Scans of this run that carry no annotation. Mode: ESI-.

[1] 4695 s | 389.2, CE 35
<mz_array>371.3 289.3 343.3 373.3 372.4 275.3 247.2 261.2 219.2 315.3 301.4 355.1 329.4 159.0 259.1 303.2 300.4 232.9 136.8</mz_array>
<intensity_array>100 23 19 15 15 14 10 10 9 7 7 6 5 4 4 4 4 3 3</intensity_array>

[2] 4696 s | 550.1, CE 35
<mz_array>454.4 219.8 514.2 201.9 167.0 463.8 549.9</mz_array>
<intensity_array>100 72 42 15 6 4 4</intensity_array>

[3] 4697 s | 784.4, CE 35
<mz_array>454.2 455.3 749.6 748.6 756.0 739.0 767.3 609.2 717.3</mz_array>
<intensity_array>100 43 33 15 4 4 4 3 3</intensity_array>

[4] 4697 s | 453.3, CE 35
<mz_array>407.3 435.1</mz_array>
<intensity_array>100 9</intensity_array>

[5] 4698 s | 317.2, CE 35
<mz_array>299.3</mz_array>
<intensity_array>100</intensity_array>

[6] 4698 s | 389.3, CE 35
<mz_array>371.3 343.2 373.4 261.2 372.4 275.2 247.2 301.3 289.4 173.0 185.3 303.3 233.1</mz_array>
<intensity_array>100 25 19 17 12 10 8 6 5 4 4 4 3</intensity_array>

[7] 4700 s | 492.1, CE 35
<mz_array>456.3 454.2 455.3 445.4 473.2 446.4</mz_array>
<intensity_array>100 54 36 11 4 3</intensity_array>

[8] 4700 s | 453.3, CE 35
<mz_array>407.4 435.2</mz_array>
<intensity_array>100 5</intensity_array>

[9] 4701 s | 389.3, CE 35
<mz_array>371.4 275.3 372.3 343.1 373.4 261.2 301.4 303.3 247.0 289.3 353.3 233.3 329.5 345.2</mz_array>
<intensity_array>100 15 13 13 11 10 8 6 5 5 5 4 3 3</intensity_array>

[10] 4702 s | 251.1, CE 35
<mz_array>251.1 207.2 209.2 208.1 222.7 223.4 233.3 165.2 183.2 166.8 181.2 180.3 94.8 194.1 101.2 120.9 214.9 231.1</mz_array>
<intensity_array>100 19 14 12 10 7 5 4 3 2 2 2 2 2 1 1 1 1</intensity_array>

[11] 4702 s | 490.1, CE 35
<mz_array>454.3 453.6 452.3</mz_array>
<intensity_array>100 12 3</intensity_array>

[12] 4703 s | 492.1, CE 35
<mz_array>456.3 455.4 454.2 445.5 473.7</mz_array>
<intensity_array>100 48 44 15 3</intensity_array>

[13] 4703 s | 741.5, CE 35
<mz_array>506.3 505.4 412.3 724.3 278.2 277.3 698.4 669.8 484.4</mz_array>
<intensity_array>100 99 12 9 8 7 5 4 4</intensity_array>

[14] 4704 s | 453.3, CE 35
<mz_array>407.4 435.1</mz_array>
<intensity_array>100 9</intensity_array>

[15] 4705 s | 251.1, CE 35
<mz_array>251.1 207.0 223.1 208.1 234.9 215.0 169.0 137.3 209.1 236.1 215.7 179.9 183.1 233.3 222.2 165.1 178.1 179.1 195.2 160.9 212.8</mz_array>
<intensity_array>100 14 6 5 3 3 2 2 2 2 1 1 1 1 1 1 1 1 1 1 1</intensity_array>

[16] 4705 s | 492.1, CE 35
<mz_array>456.2 454.2 455.2 445.3 446.3</mz_array>
<intensity_array>100 46 19 9 5</intensity_array>

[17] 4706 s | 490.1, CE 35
<mz_array>454.2</mz_array>
<intensity_array>100</intensity_array>

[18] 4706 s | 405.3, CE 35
<mz_array>389.4 343.3 361.3 310.9 329.3</mz_array>
<intensity_array>100 23 13 12 5</intensity_array>

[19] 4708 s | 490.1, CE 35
<mz_array>454.3 444.4 443.1</mz_array>
<intensity_array>100 5 3</intensity_array>

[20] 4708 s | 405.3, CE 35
<mz_array>389.3 343.3 361.3 310.9 329.4</mz_array>
<intensity_array>100 20 18 11 3</intensity_array>

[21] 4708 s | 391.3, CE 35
<mz_array>345.2 373.4 327.4 337.3 299.4 371.3</mz_array>
<intensity_array>100 30 20 10 6 4</intensity_array>

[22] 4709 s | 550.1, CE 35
<mz_array>456.3 222.0 516.0 514.3 506.3 454.3 204.0 507.5 534.4 505.3 220.0 484.4 318.0 516.7 462.4 490.0</mz_array>
<intensity_array>100 47 24 14 14 14 13 9 9 8 6 5 4 4 4 4</intensity_array>

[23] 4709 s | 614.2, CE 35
<mz_array>567.6 568.3 608.4 577.6 595.5 469.6 259.4 558.7 586.0 543.6 596.6 327.6 586.9 534.2 613.8 418.9 544.5 550.4 564.9 578.8 546.7 305.6</mz_array>
<intensity_array>100 100 69 68 62 56 53 46 42 42 38 36 35 33 31 28 26 25 25 22 22 19</intensity_array>

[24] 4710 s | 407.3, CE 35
<mz_array>389.4 343.4 361.5 311.0 329.3 360.9</mz_array>
<intensity_array>100 22 14 9 7 5</intensity_array>

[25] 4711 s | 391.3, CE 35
<mz_array>345.3 327.4 373.4 374.4 347.2 291.3 323.0 353.3</mz_array>
<intensity_array>100 29 19 5 4 4 3 3</intensity_array>

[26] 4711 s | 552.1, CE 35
<mz_array>456.3 221.9 516.1 203.9 455.1 506.2 219.9 514.3 534.0 507.4 537.6 451.1 536.7 508.2 367.9 509.5</mz_array>
<intensity_array>100 67 26 15 14 12 11 9 8 7 5 5 4 4 3 3</intensity_array>

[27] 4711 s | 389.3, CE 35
<mz_array>371.3 275.3 372.3 343.3 373.2 289.3 261.2 303.2 247.2 353.3 219.1 325.2 329.3 233.3</mz_array>
<intensity_array>100 21 21 16 16 15 9 7 7 6 6 5 4 3</intensity_array>

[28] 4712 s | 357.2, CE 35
<mz_array>339.3 341.4 323.4 257.2 313.2 215.2 285.4 271.4 299.3 297.3 229.3</mz_array>
<intensity_array>100 12 11 6 5 5 4 4 4 4 4</intensity_array>

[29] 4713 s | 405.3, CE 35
<mz_array>359.2 341.4 387.4</mz_array>
<intensity_array>100 24 15</intensity_array>

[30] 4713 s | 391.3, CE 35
<mz_array>345.3 373.4 327.3 337.3 371.3 347.1 355.3 374.4 239.1 375.3 159.0 363.1</mz_array>
<intensity_array>100 31 14 8 6 6 6 5 4 4 3 3</intensity_array>

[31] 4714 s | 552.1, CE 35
<mz_array>456.3 221.9 203.8 514.4 534.4 516.1 507.4 454.4 506.3 219.8 490.1 166.8 280.0 463.9 533.7 237.9</mz_array>
<intensity_array>100 43 19 17 11 10 8 8 7 6 5 4 4 4 3 3</intensity_array>

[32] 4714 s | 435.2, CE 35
<mz_array>389.0 417.0 391.4 372.5 398.9 353.5 256.8 172.2 273.1 359.4 335.2 389.8 367.1 397.1 226.8 195.3 411.5 373.5 349.3 292.9 311.4 154.9</mz_array>
<intensity_array>100 90 54 49 32 27 24 17 15 15 13 12 12 12 11 11 10 10 9 9 9 8</intensity_array>

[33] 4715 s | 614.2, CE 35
<mz_array>569.6 596.8 546.1 568.6 518.3 595.1 567.9 490.3 580.1 206.1 610.1 578.1 506.1 413.1 290.9 570.7 554.0 359.9 599.8 539.4 391.3 604.2</mz_array>
<intensity_array>100 100 90 78 70 64 54 48 43 31 29 23 23 22 21 19 17 16 15 12 11 11</intensity_array>

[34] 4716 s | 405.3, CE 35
<mz_array>359.2 341.3 387.3</mz_array>
<intensity_array>100 26 24</intensity_array>

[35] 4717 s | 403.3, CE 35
<mz_array>339.3 357.1 385.1 387.5 367.3 385.7 315.1 397.8 365.0 335.0</mz_array>
<intensity_array>100 81 20 12 6 6 5 5 5 4</intensity_array>

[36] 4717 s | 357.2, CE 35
<mz_array>339.3 341.3 323.4 285.2 271.3 315.4 273.3 229.4</mz_array>
<intensity_array>100 14 11 6 5 4 3 3</intensity_array>

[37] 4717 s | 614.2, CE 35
<mz_array>596.0 601.4 569.6 570.7 333.5 568.9 528.9 597.9 578.8 345.9 430.0 536.0 559.0 596.7</mz_array>
<intensity_array>100 21 20 12 8 8 7 6 4 4 4 4 4 3</intensity_array>

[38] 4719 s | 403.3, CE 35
<mz_array>357.2 339.3 385.4 384.7 359.5 367.3 153.2 387.6 352.8 395.8 135.0</mz_array>
<intensity_array>100 75 20 11 11 6 6 5 4 4 3</intensity_array>

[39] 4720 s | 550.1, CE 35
<mz_array>454.2 219.9 514.2 532.1 201.9 504.1 533.1 463.6 506.6</mz_array>
<intensity_array>100 93 49 13 8 6 5 3 3</intensity_array>

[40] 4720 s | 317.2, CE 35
<mz_array>299.3 301.3</mz_array>
<intensity_array>100 5</intensity_array>

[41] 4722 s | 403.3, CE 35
<mz_array>357.2 339.3 385.3 387.4 358.8 291.3 331.1 148.9 255.2</mz_array>
<intensity_array>100 93 38 15 11 5 5 4 3</intensity_array>

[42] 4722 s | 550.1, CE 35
<mz_array>219.9 454.3 514.3 201.8 532.5 505.4 277.1 506.3 487.3 533.2 450.3 504.0 494.8 340.5 462.4</mz_array>
<intensity_array>100 100 45 23 10 7 5 4 4 4 4 4 3 3 3</intensity_array>

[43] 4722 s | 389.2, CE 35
<mz_array>371.3 289.2 275.2 372.3 343.3 247.3 373.4 325.1 219.1 353.4 315.3 329.3 143.0 342.4 159.2 257.2 185.1 205.0</mz_array>
<intensity_array>100 32 21 20 17 17 16 12 8 7 7 5 4 4 4 4 3 3</intensity_array>

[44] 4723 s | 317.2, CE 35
<mz_array>299.2</mz_array>
<intensity_array>100</intensity_array>

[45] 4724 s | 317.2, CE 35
<mz_array>299.3 301.3</mz_array>
<intensity_array>100 3</intensity_array>

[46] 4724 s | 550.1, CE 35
<mz_array>454.3 219.9 514.3 201.9 532.4 531.6 506.1 479.4 488.0 535.3 541.4</mz_array>
<intensity_array>100 62 20 18 7 6 6 5 5 4 3</intensity_array>

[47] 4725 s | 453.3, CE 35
<mz_array>407.3 435.0 200.9</mz_array>
<intensity_array>100 10 4</intensity_array>

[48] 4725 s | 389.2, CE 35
<mz_array>371.4 343.2 289.2 275.3 247.2 372.5 373.4 325.1 315.2 329.4 303.3 233.3 205.1 171.1 295.4</mz_array>
<intensity_array>100 20 17 17 13 11 10 8 7 7 5 5 4 3 3</intensity_array>

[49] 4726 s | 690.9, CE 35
<mz_array>626.9 644.8 672.9 647.2 668.4 632.5 690.6 384.2 622.0 437.0 555.1 647.8 630.9 523.5 652.1 673.8 609.5 654.5 657.1 574.1 646.3 471.4</mz_array>
<intensity_array>100 83 65 63 49 41 31 30 28 28 26 25 24 21 20 17 15 13 13 13 11 10</intensity_array>

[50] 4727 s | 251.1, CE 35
<mz_array>251.2 223.1 209.1 207.2 206.1 222.0 208.1 233.1 125.1 195.2 109.2 235.3 193.4 149.0 180.1 204.6 215.0 90.9 183.3</mz_array>
<intensity_array>100 20 11 7 7 5 5 4 3 3 2 2 2 2 1 1 1 1 1</intensity_array>

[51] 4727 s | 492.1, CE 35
<mz_array>456.3 454.2 455.2 445.5 473.7 446.4</mz_array>
<intensity_array>100 49 22 10 5 4</intensity_array>

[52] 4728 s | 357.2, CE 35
<mz_array>339.3 341.4 323.3 299.3 285.4 271.4 255.3</mz_array>
<intensity_array>100 15 11 6 5 4 3</intensity_array>

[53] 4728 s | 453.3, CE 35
<mz_array>407.4 435.2 200.9</mz_array>
<intensity_array>100 7 4</intensity_array>

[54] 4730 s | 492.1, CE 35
<mz_array>456.3 454.3 455.3 445.4 446.4</mz_array>
<intensity_array>100 49 31 8 6</intensity_array>

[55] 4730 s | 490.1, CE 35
<mz_array>454.2 452.3 443.3</mz_array>
<intensity_array>100 4 3</intensity_array>

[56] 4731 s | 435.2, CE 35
<mz_array>416.6 417.5 398.4 388.9 353.1 421.1 390.5 316.3 243.1 342.3 255.2 311.1 357.5 223.3 287.1 239.3 335.5 339.4 345.0 391.4 349.2 372.3</mz_array>
<intensity_array>100 88 85 57 45 42 37 31 28 27 27 26 24 22 22 21 18 17 17 16 16 16</intensity_array>

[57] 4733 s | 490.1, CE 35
<mz_array>454.3 452.2 444.4</mz_array>
<intensity_array>100 5 4</intensity_array>

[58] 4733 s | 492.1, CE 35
<mz_array>456.3 454.3 455.3 445.4 446.3</mz_array>
<intensity_array>100 46 33 9 3</intensity_array>

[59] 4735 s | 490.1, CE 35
<mz_array>454.2</mz_array>
<intensity_array>100</intensity_array>

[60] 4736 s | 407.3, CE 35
<mz_array>389.4 343.3 361.2 310.9 293.1 329.4</mz_array>
<intensity_array>100 19 14 8 5 5</intensity_array>

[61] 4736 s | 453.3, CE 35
<mz_array>407.4 435.2 201.1</mz_array>
<intensity_array>100 7 4</intensity_array>

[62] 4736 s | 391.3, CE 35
<mz_array>345.2 373.4 327.3 337.2 375.4 344.1 347.1 331.1 356.1 320.8 346.3 197.0 311.5 277.2 371.4 372.7</mz_array>
<intensity_array>100 24 18 16 9 7 6 6 5 4 4 4 4 3 3 3</intensity_array>

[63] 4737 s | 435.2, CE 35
<mz_array>417.2 389.1 391.3 371.4 350.5 397.1 367.3 406.8 426.8 273.2 296.0 339.1 399.5 228.8 136.8 377.1 400.6 364.0 355.6 169.4 287.3 311.0</mz_array>
<intensity_array>100 77 36 34 33 31 31 28 24 22 19 18 16 14 14 13 11 11 10 9 8 8</intensity_array>

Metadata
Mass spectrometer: LTQ-FT (Thermo Fisher Scientific)
Sample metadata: blank injection
Study: LC-MS analysis of parsley
